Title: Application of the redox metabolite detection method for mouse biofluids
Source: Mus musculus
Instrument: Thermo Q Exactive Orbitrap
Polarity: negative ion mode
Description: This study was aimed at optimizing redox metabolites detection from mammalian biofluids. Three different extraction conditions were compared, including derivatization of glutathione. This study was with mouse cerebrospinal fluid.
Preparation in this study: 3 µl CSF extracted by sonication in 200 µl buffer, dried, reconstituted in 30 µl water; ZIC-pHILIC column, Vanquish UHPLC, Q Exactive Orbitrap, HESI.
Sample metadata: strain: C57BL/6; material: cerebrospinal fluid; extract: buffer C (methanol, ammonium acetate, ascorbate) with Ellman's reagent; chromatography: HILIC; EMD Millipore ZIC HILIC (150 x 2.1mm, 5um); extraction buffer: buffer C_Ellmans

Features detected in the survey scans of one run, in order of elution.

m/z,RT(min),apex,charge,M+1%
507.974,2.04,3.8e4,1,44
93.019,2.04,3.6e4,-,-
185.155,2.06,1.3e5,-,-
96.977,2.06,1.2e5,-,-
332.984,2.06,4.8e4,-,-
354.962,2.08,8.1e4,-,-
376.973,2.09,5.3e4,-,-
172.958,2.11,9.7e4,-,-
87.009,2.11,7.6e4,-,-
135.945,2.14,6.0e5,-,-
212.012,2.14,7.6e4,-,-
239.140,2.14,5.0e4,-,-
243.992,2.14,4.7e4,-,-
295.987,2.14,3.6e4,-,-
446.898,2.16,3.7e4,-,-
149.010,2.16,1.4e5,-,-
166.041,2.16,1.3e5,-,-
75.009,2.16,4.3e4,-,-
93.019,2.16,4.0e4,-,-
272.050,2.16,3.6e4,-,-
188.939,2.19,8.4e4,-,-
122.968,2.19,7.1e4,-,-
139.938,2.19,4.0e4,-,-
220.936,2.19,3.9e4,-,-
155.071,2.19,3.8e4,-,-
204.913,2.19,3.5e4,-,-
344.027,2.21,6.4e4,-,-
298.914,2.21,3.6e4,-,-
272.062,2.21,1.2e5,1,15
185.987,2.21,9.8e4,-,-
140.978,2.21,8.0e4,-,-
228.932,2.21,7.5e4,-,-
162.960,2.21,5.1e4,-,-
258.921,2.21,5.0e4,-,-
161.009,2.21,4.9e4,-,-
206.950,2.21,4.7e4,-,-
261.491,2.21,4.1e4,-,-
169.123,2.21,4.0e4,-,-
242.176,2.23,4.9e5,1,13
438.991,2.23,1.4e5,1,16
